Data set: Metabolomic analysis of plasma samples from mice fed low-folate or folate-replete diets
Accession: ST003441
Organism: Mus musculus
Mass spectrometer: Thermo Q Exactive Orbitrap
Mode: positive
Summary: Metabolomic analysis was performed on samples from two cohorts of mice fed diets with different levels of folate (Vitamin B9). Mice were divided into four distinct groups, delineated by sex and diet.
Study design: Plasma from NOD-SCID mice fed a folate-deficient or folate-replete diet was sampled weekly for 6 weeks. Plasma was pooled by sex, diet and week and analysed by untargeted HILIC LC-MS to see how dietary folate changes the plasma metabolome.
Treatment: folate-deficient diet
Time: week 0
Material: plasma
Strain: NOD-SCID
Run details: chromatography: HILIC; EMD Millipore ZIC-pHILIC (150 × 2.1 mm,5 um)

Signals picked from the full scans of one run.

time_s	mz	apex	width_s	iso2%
98	482.404	4.1e5	8	-
98	716.521	4.1e5	9	-
98	89.953	3.9e5	6	-
98	438.378	3.7e5	14	-
99	820.583	1.4e6	20	-
99	284.285	1.3e6	22	-
99	92.732	1.1e6	18	-
99	744.589	1.1e6	17	-
99	87.397	1.0e6	6	-
99	797.586	7.1e5	17	-
99	480.368	6.7e5	11	-
99	608.501	6.5e5	13	-
99	796.617	6.0e5	11	-
99	87.509	5.8e5	22	-
99	92.844	5.6e5	15	-
99	858.584	5.5e5	9	-
99	778.535	4.7e5	13	-
99	638.509	4.6e5	12	-
99	223.064	4.4e5	7	-
99	92.731	4.3e5	14	-
99	463.389	4.1e5	12	-
99	793.555	4.0e5	9	-
99	456.369	4.0e5	7	-
99	580.469	3.8e5	6	-
99	84.060	3.6e5	7	-
100	90.066	1.5e6	13	-
100	312.326	1.2e6	15	-
100	640.489	8.6e5	17	-
100	636.554	8.2e5	13	-
100	84.620	7.7e5	11	-
100	90.177	7.4e5	14	-
100	678.470	7.3e5	15	-
100	742.573	6.7e5	18	-
100	500.394	6.6e5	8	-
100	786.522	6.6e5	16	-
100	622.479	6.3e5	11	-
100	590.426	6.2e5	9	-
100	450.357	5.8e5	11	-
100	481.400	5.5e5	9	-
101	449.373	1.5e6	17	-
101	800.614	1.4e6	23	-
101	770.566	1.1e6	13	-
101	654.505	1.1e6	16	-
101	452.336	1.1e6	16	-
101	87.287	1.0e6	18	-
101	650.438	9.6e5	17	-
101	798.597	8.8e5	18	-
101	730.536	7.8e5	17	-
101	421.378	6.7e5	13	-
101	747.571	5.9e5	9	-
101	498.378	5.9e5	15	-
101	636.494	5.3e5	10	-
101	656.521	5.3e5	16	-
101	436.342	4.7e5	7	-
101	90.290	4.4e5	11	-
103	284.294	1.5e6	13	-
103	458.347	1.4e6	15	-
103	701.557	1.4e6	14	-
103	482.384	1.2e6	11	-
103	355.284	9.5e5	11	-
103	419.362	8.8e5	16	-
103	450.377	8.2e5	13	-
103	469.399	7.8e5	21	-
103	117.070	7.3e5	40	-
103	821.587	7.2e5	14	-
103	432.237	6.7e5	13	-
103	485.395	6.6e5	13	-
103	305.247	6.3e5	8	-
103	608.464	6.2e5	8	-
103	405.347	6.0e5	15	-
103	87.622	5.6e5	15	-
103	399.250	5.3e5	9	-
103	352.321	4.8e5	9	-
103	624.494	4.6e5	6	-
103	441.368	4.5e5	9	-
103	189.641	4.4e5	12	-
103	610.478	4.2e5	6	-
103	592.469	4.2e5	10	-
104	346.168	1.1e6	8	-
104	435.357	9.4e5	15	-
104	465.368	7.8e5	23	-
104	392.254	7.3e5	10	-
104	352.160	7.2e5	11	-
104	333.238	6.6e5	10	-
104	455.384	6.4e5	17	-
104	316.240	6.1e5	16	-
104	439.353	6.0e5	21	-
105	470.347	1.4e6	14	-
105	488.358	8.9e5	17	-
105	321.242	7.7e5	10	-
105	820.619	6.2e5	14	-
105	83.085	6.2e5	7	-
105	331.190	6.1e5	6	-
105	304.263	5.5e5	17	-
105	444.331	5.4e5	10	-
105	306.279	5.2e5	10	-
106	426.321	1.5e6	13	-
106	294.279	1.0e6	15	-
106	483.379	9.9e5	18	-
106	481.363	9.6e5	20	-
106	811.666	9.4e5	31	-
106	500.358	9.0e5	17	-
106	320.257	8.5e5	17	-
106	242.248	8.1e5	11	-
106	467.348	8.0e5	18	-
106	801.618	7.8e5	28	-
106	311.313	7.3e5	14	-
106	590.381	7.0e5	14	-
106	329.005	6.6e5	8	-
106	486.342	6.1e5	17	-
106	296.294	5.8e5	15	-
106	539.389	4.9e5	6	-
106	472.326	4.7e5	13	-
107	585.270	1.3e6	9	-
107	468.332	1.1e6	18	-
107	278.219	9.9e5	20	-
107	233.226	8.6e5	20	-
107	348.229	8.3e5	15	-
107	193.159	8.2e5	24	-
107	426.357	7.8e5	20	-
107	456.331	7.7e5	15	-
107	393.214	7.6e5	16	-
107	356.279	7.1e5	22	-
107	219.195	7.1e5	14	-
107	327.008	7.1e5	11	-
107	454.316	6.3e5	15	-
107	297.289	6.1e5	8	-
107	341.279	5.8e5	10	-
107	346.213	5.7e5	9	-
107	359.253	5.2e5	21	-
108	81.070	1.5e6	24	-
108	332.234	1.3e6	17	-
108	324.289	1.1e6	17	-
108	179.143	1.0e6	22	-
108	253.252	9.6e5	21	-
108	552.403	8.9e5	21	-
108	386.253	8.9e5	11	-
108	815.630	8.8e5	22	-
108	212.201	8.4e5	23	-
108	83.085	8.0e5	5	-
108	424.342	7.8e5	23	-
108	251.237	6.8e5	21	-
108	330.219	6.2e5	9	-
108	218.139	5.7e5	13	-
108	451.352	5.5e5	14	-
108	280.386	5.3e5	9	-
109	342.263	1.5e6	24	-
109	256.227	1.4e6	14	-
109	280.227	1.4e6	16	-
109	538.388	1.4e6	22	-
109	511.358	1.4e6	21	-
109	550.387	1.3e6	16	-
109	196.170	1.2e6	26	-
109	338.268	1.2e6	18	-
109	326.268	1.0e6	16	-
109	253.216	9.6e5	20	-
109	185.077	9.3e5	21	-
109	338.232	7.8e5	9	-
109	412.305	6.8e5	9	-
109	366.226	6.6e5	22	-
109	225.185	6.4e5	16	-
109	91.054	5.9e5	23	-
109	308.258	5.7e5	14	-
109	398.290	5.4e5	13	-
109	200.128	5.0e5	7	-
109	186.112	4.9e5	13	-
111	217.195	1.5e6	18	-
111	193.122	1.3e6	29	-
111	161.132	1.2e6	22	-
111	268.154	1.0e6	5	-
111	291.243	1.0e6	14	-
111	480.309	1.0e6	15	-
111	281.174	8.8e5	14	-
111	549.375	8.0e5	20	-
111	322.274	8.0e5	16	-
111	384.237	6.9e5	6	-
111	165.164	6.4e5	15	-
111	499.374	5.8e5	20	-
112	275.200	1.5e6	21	-
112	340.248	1.3e6	16	-
112	400.341	1.2e6	20	-
112	233.190	1.1e6	18	-
112	239.128	1.0e6	10	-
112	210.185	9.9e5	24	-
112	249.221	9.9e5	21	-
112	322.237	9.8e5	13	-
112	267.195	9.2e5	23	-
112	354.263	9.2e5	21	-
112	243.210	8.6e5	18	-
112	97.101	8.5e5	13	-
112	267.251	8.3e5	15	-
112	324.253	8.1e5	26	-
112	271.226	7.9e5	17	-
112	269.211	7.2e5	13	-
112	340.284	7.1e5	15	-
112	179.179	6.8e5	10	-
112	315.253	6.5e5	13	-
113	259.205	1.0e6	22	-
113	165.127	1.0e6	32	-
113	300.253	8.7e5	15	-
